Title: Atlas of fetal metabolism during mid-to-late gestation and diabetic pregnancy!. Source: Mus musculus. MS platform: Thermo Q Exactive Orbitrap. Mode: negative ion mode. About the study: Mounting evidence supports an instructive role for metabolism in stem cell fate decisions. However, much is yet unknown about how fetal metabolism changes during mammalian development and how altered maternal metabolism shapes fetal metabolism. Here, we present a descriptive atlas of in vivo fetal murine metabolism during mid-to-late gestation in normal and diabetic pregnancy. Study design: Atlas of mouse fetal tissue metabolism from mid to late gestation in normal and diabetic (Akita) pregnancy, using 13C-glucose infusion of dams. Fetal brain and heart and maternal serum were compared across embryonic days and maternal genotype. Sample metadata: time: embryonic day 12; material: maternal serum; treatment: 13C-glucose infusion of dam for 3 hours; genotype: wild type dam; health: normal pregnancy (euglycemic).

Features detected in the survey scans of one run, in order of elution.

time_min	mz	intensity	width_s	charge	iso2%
16.13	377.9813	6.0e4	46	-	-
16.13	300.9154	5.5e4	28	-	-
16.13	482.8219	4.9e4	25	-	-
16.13	426.8537	4.4e4	32	-	-
16.13	330.8791	4.3e4	32	-	-
16.13	448.8348	4.2e4	25	-	-
16.13	288.8946	3.3e4	43	-	-
16.13	182.9795	3.0e4	25	-	-
16.13	260.9221	2.8e4	35	-	-
16.13	382.8636	2.6e4	21	-	-
16.13	396.8497	2.5e4	14	-	-
16.13	417.9737	2.5e4	28	-	-
16.13	385.8605	2.2e4	28	-	-
16.13	532.8174	2.0e4	18	-	-
16.13	386.8453	1.9e4	53	-	-
16.13	304.8998	1.7e4	21	-	-
16.13	146.9644	1.7e4	35	-	-
16.13	386.8608	1.5e4	39	-	-
16.19	416.8403	1.4e5	21	-	-
16.19	350.8686	1.3e5	28	-	-
16.19	370.8709	7.6e4	21	-	-
16.19	421.8485	5.9e4	11	-	-
16.19	388.8630	5.9e4	14	-	-
16.19	335.8808	5.3e4	18	-	-
16.19	318.8868	4.6e4	11	-	-
16.19	436.8427	4.6e4	14	-	-
16.19	368.8661	4.3e4	25	-	-
16.19	434.8536	3.8e4	18	-	-
16.19	485.8211	3.6e4	11	-	-
16.19	454.8367	3.0e4	28	-	-
16.19	488.8263	2.0e4	21	-	-
16.19	483.9444	1.9e4	25	-	-
16.25	373.8832	1.1e5	14	-	-
16.25	417.8599	7.6e4	14	-	-
16.25	366.8843	7.1e4	18	-	-
16.25	384.8743	5.8e4	14	-	-
16.25	478.8555	5.3e4	14	-	-
16.25	540.8174	4.2e4	14	-	-
16.25	432.8566	3.6e4	14	-	-
16.25	171.0761	3.4e4	21	-	-
16.25	101.9792	3.1e4	18	-	-
16.25	185.0259	2.6e4	28	-	-
16.30	505.8320	7.8e4	14	-	-
16.30	538.8182	7.8e4	14	-	-
16.30	419.8649	6.3e4	14	-	-
16.30	399.8689	6.0e4	17	-	-
16.30	588.7886	2.4e4	18	-	-
16.37	182.9907	9.0e4	28	-	-
16.42	791.7360	2.2e5	27	-	-
16.42	683.4362	1.8e5	24	-	-
16.42	844.7193	1.7e5	27	-	-
16.42	754.0787	1.7e5	23	-	-
16.42	877.7034	1.5e5	27	-	-
16.42	789.3998	1.5e5	20	-	-
16.42	767.4101	1.3e5	17	-	-
16.42	838.0539	1.3e5	20	-	-
16.42	897.7009	1.3e5	27	-	-
16.42	860.0421	1.1e5	17	-	-
16.42	873.3748	1.0e5	14	-	-
16.42	950.6833	9.9e4	23	-	-
16.42	855.7217	6.8e4	17	-	-
16.42	160.9632	6.6e4	28	-	-
16.42	825.0558	5.7e4	14	-	-
16.42	792.2379	5.1e4	14	-	-
16.42	80.9636	4.8e4	391	-	-
16.42	131.0333	3.0e4	391	-	-
16.48	696.7731	1.5e5	30	-	-
16.48	134.9839	1.3e5	67	-	-
16.48	101.0228	6.1e4	398	-	-
16.48	178.9739	5.8e4	27	-	-
16.53	82.9730	5.3e5	13	-	-
16.53	100.9575	4.6e5	20	-	-
16.53	332.8995	1.3e5	26	-	-
16.53	100.9710	1.2e5	39	-	-
16.59	101.0104	5.4e5	26	-	-
16.59	229.0206	5.3e5	26	-	-
16.59	188.9635	5.1e5	20	-	-
16.59	100.9938	3.4e5	39	-	-
16.59	228.9561	2.9e5	26	-	-
16.59	167.0120	2.5e5	29	-	-
16.59	141.0204	1.9e5	26	-	-
16.59	185.0321	1.8e5	29	-	-
16.59	686.2737	1.0e5	20	-	-
16.59	185.1103	1.0e5	416	-	-
16.59	321.9132	1.0e5	19	-	-
16.64	295.4039	6.1e5	16	-	-
16.64	652.7862	5.8e5	16	-	-
16.64	100.9725	5.5e5	23	-	-
16.64	632.7883	5.3e5	27	-	-
16.64	228.9425	5.0e5	19	-	-
16.64	293.9186	5.0e5	23	-	-
16.64	228.8370	4.9e5	26	-	-
16.64	738.7526	4.5e5	27	-	-
16.64	654.7848	4.5e5	27	-	-
16.64	359.8899	4.4e5	19	-	-
16.64	188.9449	4.3e5	26	-	-
16.64	228.9398	4.3e5	19	-	-
16.64	122.9696	4.0e5	26	-	-
16.64	908.7030	3.8e5	16	-	-
16.64	462.8663	3.8e5	16	-	-
16.64	526.8247	3.8e5	16	-	-
16.64	771.7394	3.8e5	27	-	-
16.64	166.9785	3.4e5	20	-	-
16.64	449.8586	3.3e5	16	-	-
16.64	601.8026	3.2e5	16	-	-
16.64	294.9158	3.2e5	16	-	-
16.64	182.9870	3.1e5	29	-	-
16.64	164.9765	2.9e5	26	-	-
16.64	400.8936	2.8e5	19	-	-
16.64	399.8819	2.6e5	19	-	-
16.64	270.9778	2.6e5	19	-	-
16.64	166.9310	2.6e5	26	-	-
16.64	758.7492	2.6e5	13	-	-
16.64	188.9492	2.6e5	19	-	-
16.64	190.9534	2.3e5	26	-	-
16.64	376.9050	2.3e5	16	-	-
16.64	707.7668	2.2e5	13	-	-
16.64	383.8873	2.2e5	19	-	-
16.64	802.7366	2.1e5	27	-	-
16.64	643.7936	2.1e5	13	-	-
16.64	613.2951	2.0e5	20	-	-
16.64	560.3132	1.9e5	13	2	-
16.64	188.9034	1.9e5	26	-	-
16.64	431.8662	1.9e5	20	-	-
16.64	122.9581	1.9e5	23	-	-
16.64	400.8872	1.8e5	16	-	-
16.64	122.9483	1.7e5	20	-	-
16.64	91.6374	1.7e5	13	-	-
16.64	401.0743	1.7e5	13	-	-
16.64	184.9378	1.6e5	20	-	-
16.64	362.8895	1.6e5	16	-	-
16.64	489.8512	1.5e5	20	-	-
16.64	372.8915	1.5e5	17	-	-
16.64	228.8850	1.4e5	16	-	-
16.64	983.6675	1.4e5	23	-	-
16.64	202.9511	1.4e5	19	-	-
16.64	674.7939	1.4e5	13	-	-
16.64	73.7257	1.3e5	16	-	-
16.64	537.8296	1.3e5	13	-	-
16.64	99.0411	1.3e5	35	-	-
16.64	182.9356	1.2e5	97	-	-
16.64	438.8631	1.2e5	20	-	-
16.64	864.7123	1.1e5	20	-	-
16.64	188.9516	1.1e5	23	-	-
16.64	83.7239	1.0e5	16	-	-
16.64	144.9541	1.0e5	17	-	-
16.64	100.2170	9.2e4	13	-	-
16.64	103.4113	7.5e4	13	-	-
16.70	590.8119	5.0e5	16	-	-
16.70	147.9611	4.3e5	26	-	-
16.70	389.8753	4.2e5	16	-	-
16.70	303.9077	3.7e5	16	-	-
16.70	204.9690	3.6e5	26	-	-
16.70	270.9414	3.2e5	23	-	-
16.70	250.9387	3.0e5	23	-	-
16.70	693.7588	2.9e5	13	-	-
16.70	256.9257	2.8e5	23	-	-
16.70	310.9342	2.7e5	26	-	-
16.70	81.9894	2.6e5	22	-	-
16.70	200.9559	2.4e5	36	-	-
16.70	183.0235	2.2e5	26	-	-
16.70	206.8698	2.2e5	19	-	-
16.70	205.9645	2.2e5	16	-	-
16.70	568.8299	2.0e5	13	-	-
16.70	580.3096	1.9e5	16	-	-
16.70	760.7486	1.6e5	27	-	-
16.70	150.9608	1.6e5	29	-	-
16.70	131.9662	1.6e5	23	-	-
16.70	143.0309	1.6e5	26	-	-
16.70	163.9925	1.4e5	23	-	-
16.70	139.9925	1.3e5	16	-	-
16.70	296.9178	1.3e5	19	-	-
16.70	205.0055	1.3e5	16	-	-
16.70	271.9366	1.3e5	16	-	-
16.70	727.7764	9.9e4	23	-	-
16.70	852.7069	9.3e4	23	-	-
16.70	246.8968	9.1e4	16	-	-
16.70	182.8967	8.9e4	58	-	-
16.70	109.9843	8.9e4	19	-	-
16.70	886.7219	8.6e4	27	-	-
16.75	567.7986	5.2e5	9	-	-
16.75	668.7604	3.7e5	13	-	-
16.75	166.9799	3.5e5	19	-	-
16.75	356.3729	3.5e5	13	-	-
16.75	409.3547	3.4e5	13	-	-
16.75	587.7945	3.3e5	13	-	-
16.75	461.8353	3.2e5	13	-	-
16.75	673.7622	3.1e5	13	-	-
16.75	294.8510	2.9e5	19	-	-
16.75	123.9999	2.9e5	29	-	-
16.75	166.9341	2.6e5	29	-	-
16.75	334.8304	2.3e5	23	-	-
16.75	266.9281	2.2e5	29	-	-
16.75	122.9750	2.1e5	19	-	-
16.75	188.9734	2.0e5	23	-	-
16.75	184.9948	1.9e5	29	-	-
16.75	188.9548	1.9e5	16	-	-
16.75	140.9955	1.9e5	29	-	-
16.75	140.9587	1.9e5	23	-	-
16.75	162.9373	1.8e5	19	-	-
16.75	188.9188	1.7e5	19	-	-
16.75	184.9407	1.6e5	23	-	-
16.75	180.9591	1.6e5	19	-	-
16.75	228.9781	1.6e5	19	-	-
16.75	228.8813	1.4e5	16	-	-
16.75	100.9906	1.4e5	32	-	-
16.75	143.9898	1.4e5	26	-	-
16.75	165.0129	1.3e5	26	-	-
16.75	168.9714	1.3e5	23	-	-
16.75	100.9763	1.3e5	19	-	-
16.75	184.9749	1.2e5	23	-	-
16.75	144.9557	1.1e5	19	-	-
16.75	228.9628	9.6e4	16	-	-
16.75	145.0202	9.4e4	29	-	-
16.75	166.9854	7.8e4	19	-	-
16.75	166.9702	7.3e4	19	-	-
16.80	100.9736	5.9e5	25	-	-
16.80	359.8688	4.7e5	12	-	-
16.80	123.0029	4.6e5	19	-	-
16.80	458.8297	3.6e5	9	-	-
16.80	606.7856	3.0e5	13	-	-
16.80	122.9844	2.2e5	29	-	-
16.80	100.9783	1.0e5	29	-	-
16.85	253.9050	4.7e5	16	-	-
16.85	204.9448	4.1e5	12	-	-
16.85	204.8812	4.0e5	19	-	-
16.85	100.9963	3.6e5	12	-	-
16.85	101.0115	3.1e5	19	-	-
16.85	100.9880	2.7e5	29	-	-
16.85	146.9850	1.2e5	32	-	-
16.90	266.9126	5.8e5	16	-	-
16.90	344.8604	5.8e5	12	-	-
16.90	269.8790	5.4e5	16	-	-
16.90	244.9303	5.3e5	19	-	-
16.90	138.9572	3.7e5	25	-	-
16.90	138.9826	3.4e5	16	-	-
16.90	309.8714	3.3e5	12	-	-
16.90	181.9458	2.6e5	25	-	-
16.90	158.9485	2.5e5	25	-	-
16.90	138.9342	2.4e5	15	-	-
16.90	220.9231	2.2e5	22	-	-
16.90	138.9355	1.9e5	15	-	-
16.90	116.9402	1.1e5	25	-	-
16.96	504.7538	6.0e5	12	-	-
16.96	488.8056	5.9e5	12	-	-
16.96	360.8343	5.2e5	15	-	-
16.96	406.8217	4.6e5	15	-	-
16.96	566.7156	4.1e5	9	-	-
16.96	203.9069	4.0e5	19	-	-
16.96	526.7614	3.8e5	9	-	-
16.96	366.8672	3.8e5	16	-	-
16.96	220.8510	3.1e5	19	-	-
16.96	626.7173	2.8e5	12	-	-
16.96	428.8037	2.5e5	12	-	-
16.96	224.8821	2.0e5	19	-	-
16.96	325.8449	1.9e5	12	-	-
16.96	220.8769	1.7e5	19	-	-
16.96	163.9351	1.6e5	19	-	-
16.96	116.9651	1.5e5	26	-	-
16.96	362.8323	1.4e5	16	-	-
16.96	160.9396	1.4e5	22	-	-
16.96	240.8945	1.3e5	16	-	-
16.96	199.9555	1.3e5	28	-	-
17.01	444.7775	5.1e5	12	-	-
17.01	520.7270	4.6e5	12	-	-
17.01	116.9530	4.5e5	16	-	-
17.01	602.6732	4.3e5	12	-	-
17.01	284.8843	4.1e5	19	-	-
17.01	642.6913	3.9e5	16	-	-
17.01	138.9216	3.6e5	19	-	-
17.01	664.6733	3.2e5	12	-	-
17.01	536.7013	3.0e5	13	-	-
17.01	604.7354	2.9e5	16	-	-
17.01	116.9614	2.9e5	25	-	-
17.01	194.9064	2.6e5	16	-	-
17.01	506.7771	2.5e5	12	-	-
17.01	72.9612	2.5e5	16	-	-
17.01	384.8401	2.4e5	16	-	-
17.01	138.9843	2.2e5	22	-	-
17.01	604.6715	2.1e5	16	-	-
17.01	544.7336	2.0e5	13	-	-
17.01	644.6897	1.7e5	13	-	-
17.01	742.6469	1.6e5	19	-	-
17.01	116.9513	1.6e5	29	-	-
17.01	324.8377	1.5e5	13	-	-
17.01	538.6997	1.2e5	16	-	-
17.01	130.9736	6.3e4	29	-	-
17.06	620.7093	5.6e5	16	-	-
17.06	658.6651	5.5e5	16	-	-
17.06	116.9536	5.3e5	23	-	-
17.06	522.7515	5.2e5	16	-	-
17.06	376.8082	5.2e5	19	-	-
17.06	618.6467	4.7e5	13	-	-
17.06	98.9470	4.2e5	22	-	-
17.06	598.6633	4.2e5	16	-	-
17.06	582.6892	3.9e5	13	-	-
17.06	680.6474	3.5e5	13	-	-
17.06	634.6204	3.3e5	13	-	-
17.06	660.6636	3.2e5	16	-	-
17.06	160.9255	3.2e5	32	-	-
17.06	198.8730	3.2e5	23	-	-
17.06	236.7638	3.2e5	19	-	-
17.06	159.9637	3.0e5	22	-	-
17.06	160.8936	2.8e5	19	-	-
17.06	622.7075	2.8e5	16	-	-
17.06	552.6748	2.7e5	13	-	-
17.06	198.8298	2.6e5	19	-	-
17.06	174.9226	2.6e5	19	-	-
17.06	154.8928	2.5e5	23	-	-
17.06	160.9548	2.3e5	23	-	-
17.06	720.6655	2.3e5	16	-	-
17.06	280.8487	2.2e5	16	-	-
17.06	154.8627	2.2e5	16	-	-
17.06	362.7937	2.2e5	16	-	-
17.06	341.8187	2.1e5	16	-	-
17.06	160.9713	2.1e5	29	-	-
17.06	482.7975	2.1e5	16	-	-
17.06	160.9422	2.0e5	23	-	-
17.06	197.9197	2.0e5	22	-	-
17.06	202.9001	1.8e5	26	-	-
17.06	698.6195	1.8e5	13	-	-
17.06	500.7056	1.7e5	13	-	-
17.06	682.6466	1.7e5	13	-	-
17.06	385.8085	1.7e5	16	-	-
17.06	154.9645	1.6e5	23	-	-
17.06	378.8063	1.5e5	16	-	-
17.06	834.5329	1.4e5	13	-	-
17.06	354.8268	1.4e5	16	-	-
17.06	418.7601	1.4e5	13	-	-
17.06	424.7939	1.4e5	13	-	-
17.06	160.9534	1.3e5	23	-	-
17.06	582.7535	1.2e5	16	-	-
17.06	158.9100	1.1e5	19	-	-
17.06	722.6643	1.1e5	13	-	-
17.06	578.6824	1.0e5	16	-	-
17.06	509.7302	1.0e5	13	-	-
17.06	820.5576	8.6e4	13	-	-
17.11	301.8267	6.0e5	19	-	-
17.11	498.7717	5.6e5	19	-	-
17.11	432.7354	4.9e5	16	-	-
17.11	514.6807	4.7e5	16	-	-
17.11	392.7822	4.6e5	19	-	-
17.11	674.6390	4.6e5	16	-	-
17.11	612.6386	4.2e5	16	-	-
17.11	340.8113	4.2e5	19	-	-
17.11	598.7275	3.9e5	16	-	-
17.11	576.6813	3.8e5	16	-	-
17.11	440.7675	3.7e5	16	-	-
17.11	141.9720	3.6e5	32	-	-
17.11	696.6209	3.3e5	13	-	-
17.11	97.9822	3.1e5	29	-	-
17.11	401.7820	3.0e5	16	-	-
17.11	676.6377	2.8e5	16	-	-
17.11	72.9746	2.6e5	19	-	-
17.11	614.6370	2.6e5	16	-	-
17.11	296.8222	2.4e5	19	-	-
17.11	378.7674	2.4e5	20	-	-
17.11	736.6391	2.4e5	16	-	-
17.11	712.5943	2.2e5	16	-	-
17.11	636.6200	2.1e5	13	-	-
17.11	734.5767	2.0e5	13	-	-
17.11	500.7699	1.9e5	16	-	-
17.11	134.9697	1.9e5	62	-	-
17.11	219.8808	1.8e5	16	-	-
17.11	179.9090	1.8e5	23	-	-
17.11	303.8248	1.8e5	16	-	-
17.11	357.7929	1.7e5	16	-	-
17.11	478.7234	1.7e5	13	-	-
17.11	363.8269	1.7e5	16	-	-
17.11	650.5944	1.7e5	13	-	-
17.11	600.7251	1.6e5	16	-	-
17.11	540.7245	1.5e5	16	-	-
17.11	758.6209	1.5e5	13	-	-
17.11	394.7803	1.4e5	16	-	-
17.11	240.8623	1.3e5	16	-	-
17.11	796.5771	1.3e5	13	-	-
17.11	872.4885	1.3e5	13	-	-
17.11	738.6380	1.3e5	13	-	-
17.11	196.9245	1.3e5	26	-	-
17.11	640.6814	1.2e5	13	-	-
17.11	179.9280	1.2e5	20	-	-
17.11	97.9633	1.1e5	20	-	-
17.11	100.9630	1.1e5	26	-	-
17.11	652.5923	1.1e5	13	-	-
17.11	244.8918	1.1e5	23	-	-
17.11	698.6836	1.1e5	13	-	-
17.11	628.6643	1.1e5	20	-	-
17.11	182.9089	1.1e5	23	-	-
17.11	310.8369	1.1e5	16	-	-
17.11	874.4856	1.0e5	17	-	-
17.11	836.5940	1.0e5	13	-	-
17.11	516.7180	1.0e5	16	-	-
17.11	516.6795	9.6e4	13	-	-
17.11	567.6950	9.2e4	13	-	-
17.11	119.0000	9.2e4	23	-	-
17.11	774.5948	7.9e4	17	-	-
17.11	403.7804	7.3e4	13	-	-
17.11	798.6402	6.8e4	17	-	-
17.11	850.5081	6.4e4	13	-	-
17.11	616.6357	5.9e4	17	-	-
